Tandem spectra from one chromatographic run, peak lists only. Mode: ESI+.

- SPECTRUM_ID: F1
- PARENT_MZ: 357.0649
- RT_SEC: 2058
 mass/charge    Intensity
=========================
    268.9828          100
    338.4133           35
    339.3680           33
    266.9753           23
    287.0201           20
    268.0420           12
    296.8917            8
    284.9920            6
    341.0704            6
    328.3916            5
    301.2295            5
END

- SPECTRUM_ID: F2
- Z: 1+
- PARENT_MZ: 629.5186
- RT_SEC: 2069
 mass/charge    Intensity
=========================
    629.5193          100
    517.3952           34
    431.3352           16
    543.4601            8
    475.3972            7
    452.9745            3
    487.3976            2
    461.3322            2
    614.4968            2
END

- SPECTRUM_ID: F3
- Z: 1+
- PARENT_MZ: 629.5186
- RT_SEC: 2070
 mass/charge    Intensity
=========================
    517.4886          100
    431.4198           24
    543.5135           16
    518.4933           14
    487.4766            9
    475.4589            9
    461.3983            5
    364.3228            5
END

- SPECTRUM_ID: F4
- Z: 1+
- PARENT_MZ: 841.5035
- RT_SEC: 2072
 mass/charge    Intensity
=========================
    581.5967          100
    656.6992           21
    783.6558           11
    823.6201            8
    756.6425            5
    741.6606            4
    754.7030            4
END

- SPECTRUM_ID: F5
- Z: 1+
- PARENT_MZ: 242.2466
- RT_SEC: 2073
 mass/charge    Intensity
=========================
    225.0710          100
    224.0939           85
    182.1557           30
    182.9961           29
    206.2223           26
    169.0665           21
    198.2170           21
    200.2072           20
     88.0551           16
    154.1207           14
    128.0714           14
    215.1755           14
    197.1998           13
    136.1371           13
    183.9650           10
    172.1060           10
    111.1019           10
    207.1938            9
    165.0158            7
    142.1262            7
    154.9927            7
    186.1795            7
     59.0806            6
    214.0565            5
    159.1450            5
    161.0081            5
    112.0442            5
    187.2206            4
END

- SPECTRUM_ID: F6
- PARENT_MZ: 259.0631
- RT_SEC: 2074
 mass/charge    Intensity
=========================
    241.1754          100
    217.0510           88
    199.0857           57
    242.1385           43
    231.1979           32
    203.1689           28
    137.0553           23
    215.1356           22
    147.0142           22
    240.1646           18
    185.2357           17
    135.0880           17
    128.9644           16
    175.0414           15
    223.2448           15
    139.0312           13
     97.1020           13
    201.1247           12
    177.1704           11
    140.1698            8
    218.1184            8
    215.9129            8
    109.1048            5
END

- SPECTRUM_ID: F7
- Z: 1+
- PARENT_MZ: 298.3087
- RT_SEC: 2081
 mass/charge    Intensity
=========================
    281.2371          100
    280.2909           83
    263.2227           28
    238.2864            6
    256.1848            6
    170.1689            6
    220.2207            5
    240.2932            5
    239.2625            5
    213.0818            4
    193.1562            4
END

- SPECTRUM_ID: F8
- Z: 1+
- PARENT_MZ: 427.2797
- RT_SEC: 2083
 mass/charge    Intensity
=========================
    269.1185          100
    409.2966           51
    287.1971           22
    410.3477           21
    128.9996           17
    367.2036           13
    315.3346           12
    343.0805           10
    185.0637           10
    353.2573            8
    111.0079            8
    369.0883            8
    391.2406            7
    301.2503            5
    297.2635            5
    344.9783            5
    309.2802            5
    371.3031            5
    203.0507            4
    339.2928            4
    384.9977            4
END

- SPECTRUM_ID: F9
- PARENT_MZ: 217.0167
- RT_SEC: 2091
 mass/charge    Intensity
=========================
    157.0932          100
    199.0271           63
    173.0374           60
    154.9897           34
    176.0269           22
    158.0026           14
    200.0506           11
    175.0493            7
    111.0726            7
    159.1302            6
    115.0316            5
    174.1617            5
     83.0978            5
    129.0599            4
END

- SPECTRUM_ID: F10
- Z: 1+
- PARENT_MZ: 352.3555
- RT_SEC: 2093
 mass/charge    Intensity
=========================
     88.0315          100
    334.3448           65
    247.2821           48
    198.1883           41
    282.3524           41
    240.2907           34
    184.1254           32
    268.3180           31
    212.1661           28
    254.2861           26
    226.2056           25
    170.1981           21
    265.2278           16
    335.3239           15
    317.2538           12
    137.0281            7
    180.2143            7
    191.2462            6
    149.1948            6
    177.0990            6
    197.2326            6
     97.0800            6
    165.2166            6
    239.1820            5
    135.1505            5
    163.1422            5
    336.1993            5
     95.1327            5
    225.2325            4
    237.7480            4
    151.1147            4
    291.3245            4
END

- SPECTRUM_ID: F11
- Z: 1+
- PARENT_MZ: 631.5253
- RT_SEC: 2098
 mass/charge    Intensity
=========================
    519.4507          100
    518.4689           86
    432.3795           23
    545.5096           17
    517.4851           17
    433.4425           15
    544.5317           13
    476.4384           13
    431.3755            9
    489.4656            8
    477.4698            7
    488.4380            7
    462.3935            5
    475.4989            5
    364.2943            5
    463.3864            4
    365.2848            4
END

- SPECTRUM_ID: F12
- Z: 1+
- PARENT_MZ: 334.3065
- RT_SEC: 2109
 mass/charge    Intensity
=========================
    316.2967          100
    317.2592           35
    215.1699           25
    311.2541           20
    275.9361           18
    292.0619           16
    292.9547           12
    163.0924           11
    138.0897           10
    247.2065           10
    157.0442           10
    273.0251           10
    193.1082            9
    272.2716            9
    203.0217            9
    115.0147            8
    194.2243            8
    238.2431            8
    213.2049            7
    137.1483            7
    222.1738            7
    207.0790            7
    208.1713            7
    289.0700            7
    249.9327            7
    274.2512            6
    200.9056            5
    308.7831            4
    288.2060            4
    134.9582            4
    276.7270            4
    151.0553            4
END

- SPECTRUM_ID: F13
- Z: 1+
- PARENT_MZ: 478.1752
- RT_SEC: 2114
 mass/charge    Intensity
=========================
    128.9531          100
    291.2787           28
    123.1166           24
    143.8985           24
    213.2541           23
    441.7485           22
    107.1374           22
    429.2327           21
    109.0991           19
END

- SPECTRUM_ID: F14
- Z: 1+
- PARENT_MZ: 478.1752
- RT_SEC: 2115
 mass/charge    Intensity
=========================
    371.0847          100
    460.4666           53
    459.4467           42
    461.4350           27
    418.3343           13
    394.0298           12
    393.0027           12
    297.1006           12
    442.4083            7
    433.9025            6
    371.7364            6
    434.8303            5
    450.5173            5
    365.2056            5
    391.3519            5
    364.3612            4
    346.2192            4
    334.3442            4
END

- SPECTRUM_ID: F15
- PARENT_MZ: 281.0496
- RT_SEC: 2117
 mass/charge    Intensity
=========================
    263.2833          100
    264.2473           52
    245.2155           31
    246.2618           24
    165.1136            5
    184.1725            4
END

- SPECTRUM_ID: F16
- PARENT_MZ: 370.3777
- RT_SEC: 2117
 mass/charge    Intensity
=========================
    195.0355          100
    352.3558           16
    116.9675           10
    329.0069           10
    310.9954            9
    268.9486            7
    353.0429            5
    128.9533            4
END

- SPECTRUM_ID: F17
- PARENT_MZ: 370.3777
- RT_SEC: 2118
 mass/charge    Intensity
=========================
    355.0342          100
    352.3273           72
    329.0720           31
    353.2311           15
    195.0489           10
    334.3280            7
    310.2563            5
    311.0740            4
END

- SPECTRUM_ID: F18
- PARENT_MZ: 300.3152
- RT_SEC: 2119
 mass/charge    Intensity
=========================
    282.1639          100
    283.1674           74
    258.1705           32
    240.1826           15
    265.2506           13
    255.9585           13
    239.2210           12
    230.2578           10
    196.1586           10
    170.9189            9
    184.0067            8
    268.2432            8
    211.2093            7
    216.2219            7
    254.1064            6
    198.1504            6
    227.1135            6
    242.1010            6
    241.0251            6
    273.1286            6
    135.9896            5
    190.2302            5
    116.1419            5
    186.1339            5
    177.0548            4
    253.2203            4
END

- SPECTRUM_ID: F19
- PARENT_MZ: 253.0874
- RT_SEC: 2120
 mass/charge    Intensity
=========================
    168.9835          100
    196.1690           89
    108.9260           40
    193.0020           23
    116.9673           21
    138.1267           18
    236.1996           18
    132.9622           16
    229.9249           16
    195.0354           15
    235.1667           13
    239.9167           13
    235.2187           12
    211.0311           12
    126.9363           10
    139.1107            9
    150.9554            9
    193.1707            7
    193.1337            6
    108.0409            6
    193.1234            6
END

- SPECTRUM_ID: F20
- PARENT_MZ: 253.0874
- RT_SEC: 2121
 mass/charge    Intensity
=========================
    235.1665          100
    211.0346           83
    193.0220           41
    194.9955           40
    196.2015           28
    207.2424           18
     58.9985           15
    217.1339           14
    169.0552           10
    176.9517            8
    138.1676            7
    137.0679            6
    175.0732            6
    225.2720            5
    123.0856            5
END

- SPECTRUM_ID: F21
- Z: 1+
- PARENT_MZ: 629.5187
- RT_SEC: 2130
 mass/charge    Intensity
=========================
    629.5195          100
    517.3954           36
    431.3352           19
    475.3972            7
    543.4596            7
    283.2622            3
    461.3329            3
    487.3977            2
    614.4969            2
    363.2741            2
    452.9733            1
END

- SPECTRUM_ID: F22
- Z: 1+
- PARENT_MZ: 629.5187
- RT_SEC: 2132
 mass/charge    Intensity
=========================
    517.4061          100
    431.3211           22
    543.4883           15
    487.4176           10
    475.4170            8
    518.4272            8
    461.3343            4
END

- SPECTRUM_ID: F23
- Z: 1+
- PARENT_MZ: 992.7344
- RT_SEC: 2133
 mass/charge    Intensity
=========================
    627.6075          100
    645.4933           98
    295.2147           58
    277.1427           51
    351.2009           48
    535.4500           32
    515.3926           28
    663.5177           28
    333.2906           25
    517.3225           23
    533.4755           22
    369.2500           19
    507.4376           16
    921.7346           16
    241.1255           14
    543.4059           14
    489.4746           13
    259.2492           13
    553.3047           13
    939.7372           13
    975.7266           13
    829.6813           12
    811.6520           12
    315.2303           11
    499.3476            9
    423.3492            9
    974.9059            9
    609.5807            9
    561.4725            9
    827.7215            8
    809.7792            8
    519.4318            8
    571.3929            7
    425.3388            7
    903.7564            7
    944.5174            6
END

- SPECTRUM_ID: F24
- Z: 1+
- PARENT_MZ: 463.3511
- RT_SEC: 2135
 mass/charge    Intensity
=========================
    128.9529          100
    445.4045           36
    421.1760           28
    394.4110           28
    237.2581           25
    199.8017           24
    200.7835           23
    271.8640           23
    321.8957           21
END

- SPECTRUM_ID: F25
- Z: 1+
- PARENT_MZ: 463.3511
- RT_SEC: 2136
 mass/charge    Intensity
=========================
    445.3363          100
    446.2785           44
    403.2426           20
    418.8129           12
    405.3320           11
    417.4045           10
    427.3906            8
    347.3892            8
    305.1732            7
    378.1058            6
    377.3074            5
    381.2133            5
    401.4298            4
    404.3123            4
    387.2020            4
END

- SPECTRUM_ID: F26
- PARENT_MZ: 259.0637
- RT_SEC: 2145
 mass/charge    Intensity
=========================
    241.0577          100
    201.2097           54
    213.2324           43
    217.0512           35
    121.0386           31
    199.2029           30
    156.9265           22
    229.1353           21
    227.1047           20
    187.1181           19
    212.2569           14
    218.1217           14
    161.0884           14
    130.9362           13
    242.2096           12
    135.1639           12
    185.9304           10
    236.0070            9
    171.2091            9
     89.1036            9
    184.0247            9
    224.2249            9
    163.1881            8
    185.1615            6
    177.0856            5
     95.1179            5
    239.0300            5
    143.0735            4
    231.0817            4
END

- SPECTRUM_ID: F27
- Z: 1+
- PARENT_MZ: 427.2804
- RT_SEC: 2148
 mass/charge    Intensity
=========================
    269.1307          100
    409.2290           64
    287.1785           34
    367.1843           30
    315.1881           18
    410.3107           17
    128.9044           15
    369.1890           15
    184.9839            9
    111.0302            8
    268.2525            7
    141.1132            7
    391.3158            6
    309.2367            6
    301.1812            6
    329.2861            6
    295.2206            6
    203.0426            5
    383.0126            5
    342.0605            5
    343.0143            5
    136.9705            5
    297.0663            5
    381.2223            5
    345.0138            5
    273.1358            4
    241.1813            4
    100.9764            4
    371.2127            4
    155.0257            4
END

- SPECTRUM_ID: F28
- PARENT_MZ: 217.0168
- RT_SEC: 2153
 mass/charge    Intensity
=========================
    157.0926          100
    199.0565           79
    173.1413           42
    155.0269           40
    176.0212           19
    158.0859           15
    111.0663           14
    129.0158            8
    175.2054            7
    115.0312            7
    161.1623            6
    174.0348            6
    147.0996            5
END

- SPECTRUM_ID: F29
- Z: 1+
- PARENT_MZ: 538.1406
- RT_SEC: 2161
 mass/charge    Intensity
=========================
    520.9957          100
    519.5927           15
    505.1916           12
    479.4199            8
    521.7220            8
    478.4925            7
    281.1587            7
    283.1937            6
    465.4890            5
    282.2078            5
    299.2190            5
    480.4248            4
    495.7767            4
    502.6124            4
    297.1267            4
END

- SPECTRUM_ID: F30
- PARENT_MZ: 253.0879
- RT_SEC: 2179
 mass/charge    Intensity
=========================
    235.1750          100
    210.9859           85
    195.0651           68
    192.9812           60
    196.2144           30
    151.0783           12
    174.9146           11
    207.1904           11
     97.1033            9
    138.1357            6
    109.1305            6
    169.0729            6
    194.0712            6
    225.1688            5
    178.1349            5
    136.9966            5
    125.1393            4
    153.1031            4
    111.1511            4
END

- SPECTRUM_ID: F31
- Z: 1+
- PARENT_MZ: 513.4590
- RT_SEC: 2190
 mass/charge    Intensity
=========================
    513.4547          100
    495.3153           17
    496.3456           10
    455.1918           10
    458.4181            5
    429.1418            5
    453.3130            4
    504.9844            4
    468.8863            3
    402.3072            3
    387.1797            2
    477.3062            2
    428.1279            2
    437.2753            2
    285.1208            2
    381.3041            2
    371.3018            2
    454.3438            2
    412.0893            2
    425.4127            2
    467.4510            1
    423.4999            1
    441.4301            1
    470.0442            1
    369.2125            1
    456.1127            1
    497.6687            1
    449.6771            1
    312.2519            1
    341.0433            1
    439.5241            1
    484.6737            1
    163.0289            1
    501.6973            1
    325.0857            1
    471.4514            1
END

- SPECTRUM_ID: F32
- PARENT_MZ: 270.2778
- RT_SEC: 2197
 mass/charge    Intensity
=========================
    253.2553          100
    252.1516           87
    206.9253           27
    235.2290           25
    234.2532           22
    210.1125           21
    193.0069           14
    185.0758           14
    228.1789           13
    185.9623           12
    216.0881           10
    211.0365           10
    167.1134            9
    188.0045            8
    144.9556            8
    212.0577            8
    208.1426            7
    236.1705            7
    213.0391            7
    169.1190            6
    139.0517            6
    225.2094            5
    224.0929            5
    139.9228            4
    135.1125            4
    197.0736            4
    186.8307            4
    196.2363            4
END

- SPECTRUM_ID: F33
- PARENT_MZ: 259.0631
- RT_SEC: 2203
 mass/charge    Intensity
=========================
    217.0236          100
    241.1121           98
    242.2378           72
    189.1677           29
    199.0796           27
    201.1036           24
    171.0201           21
    185.1080           21
    147.1636           19
    158.9883           17
    215.1078           14
     84.9930           13
    223.1238           12
    133.9159           12
    213.1093           11
     88.0795           11
    101.0742           10
    123.1174           10
    217.8080            9
    203.7755            8
    200.0804            8
    231.1049            7
    132.9914            7
    135.0737            7
    157.0776            5
    212.1558            4
    162.0427            4
    165.9758            4
END

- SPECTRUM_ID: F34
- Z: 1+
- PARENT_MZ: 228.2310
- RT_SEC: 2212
 mass/charge    Intensity
=========================
    210.1564          100
    211.2247           50
    128.0825           46
    186.2184           37
    193.2173           29
     88.0120           28
    170.1988           26
    168.1725           20
    167.1823           18
    168.9885           13
    102.0799           13
    123.0422           10
    199.9758            8
    136.1533            8
    184.1463            7
    129.0493            7
    165.0431            7
    151.1790            6
    155.1621            6
    153.1614            6
    196.2059            6
    192.0987            5
     57.8977            5
    203.0331            4
    193.8536            4
    142.1742            4
END

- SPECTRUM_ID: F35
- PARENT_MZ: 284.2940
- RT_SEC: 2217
 mass/charge    Intensity
=========================
    267.2126          100
    249.2114           46
    266.1871           18
    247.2688            5
    248.2382            4
END

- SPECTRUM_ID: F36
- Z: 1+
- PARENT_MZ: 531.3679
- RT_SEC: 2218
 mass/charge    Intensity
=========================
    513.4403          100
    471.5264           22
    512.7097           18
    496.4665           17
    473.4259           16
    522.7739           14
    514.5153           13
    486.9377           12
    459.4298           11
    446.0565           10
    503.5036            9
    429.2110            7
    443.2427            7
    449.9152            7
    457.4105            7
    489.3589            7
    447.0861            6
    499.2222            6
    383.3785            6
    327.4010            5
    415.1086            5
    475.1353            5
    387.2878            5
    416.4549            5
    278.3415            4
    184.9889            4
    488.3267            4
    485.5083            4
END

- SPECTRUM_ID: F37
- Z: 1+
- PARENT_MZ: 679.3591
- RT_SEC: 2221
 mass/charge    Intensity
=========================
    662.4368          100
    661.4631           99
    635.0828           20
    618.4354           16
    593.8865           14
    485.2000           14
    462.4129           13
    548.0699           11
    581.1363           11
    577.0330           10
    669.9702            9
    319.3417            9
    597.6577            9
    612.6404            8
    627.6975            8
    591.6927            8
    221.1793            8
    517.3595            8
    565.0106            7
    159.1323            7
    452.3792            7
    531.7898            7
    563.3608            7
    525.4468            7
    333.7128            7
    184.0454            7
    225.1209            7
    497.6749            7
    555.4620            7
    457.2754            6
    617.4611            6
    622.7224            6
    367.1053            6
    603.6044            6
    601.7935            6
    413.3810            5
END

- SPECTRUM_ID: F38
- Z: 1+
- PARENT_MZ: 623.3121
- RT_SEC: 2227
 mass/charge    Intensity
=========================
    623.3148          100
    434.1561           43
    433.1526           28
    435.1583           12
    147.1165            5
    378.0938            5
    244.9968            5
    377.0906            5
    148.1197            3
    296.1117            3
    295.1088            3
    321.0281            2
    566.2487            2
END

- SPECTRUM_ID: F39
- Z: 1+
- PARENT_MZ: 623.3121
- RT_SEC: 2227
 mass/charge    Intensity
=========================
    623.3090          100
    434.2244           48
    433.2347           30
    566.3558           12
    567.3365           12
    435.2072           12
    510.2671           10
    511.2566            6
    378.1803            5
    377.1383            5
    352.2333            4
    454.2062            3
    280.1601            2
END

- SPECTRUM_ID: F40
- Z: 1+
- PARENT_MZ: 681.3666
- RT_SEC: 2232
 mass/charge    Intensity
=========================
    621.5098          100
    622.5577           51
    663.3536           48
    645.6268           14
    623.6818           11
    596.1620           10
    673.0831           10
    664.4576            8
    583.4761            7
    638.2829            7
    501.6655            6
    569.3652            5
    649.5612            5
    636.6577            5
    639.6011            4
    561.6941            4
END

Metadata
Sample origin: Homo sapiens
Acquired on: LTQ Orbitrap Velos
Preparation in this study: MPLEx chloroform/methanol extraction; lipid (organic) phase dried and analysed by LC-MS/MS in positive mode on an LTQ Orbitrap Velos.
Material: Calu-3 2B4 cells
Treatment: MERS-CoV delta4b mutant infection
Method: lipidomics, positive mode
Time: 7 hours
Title: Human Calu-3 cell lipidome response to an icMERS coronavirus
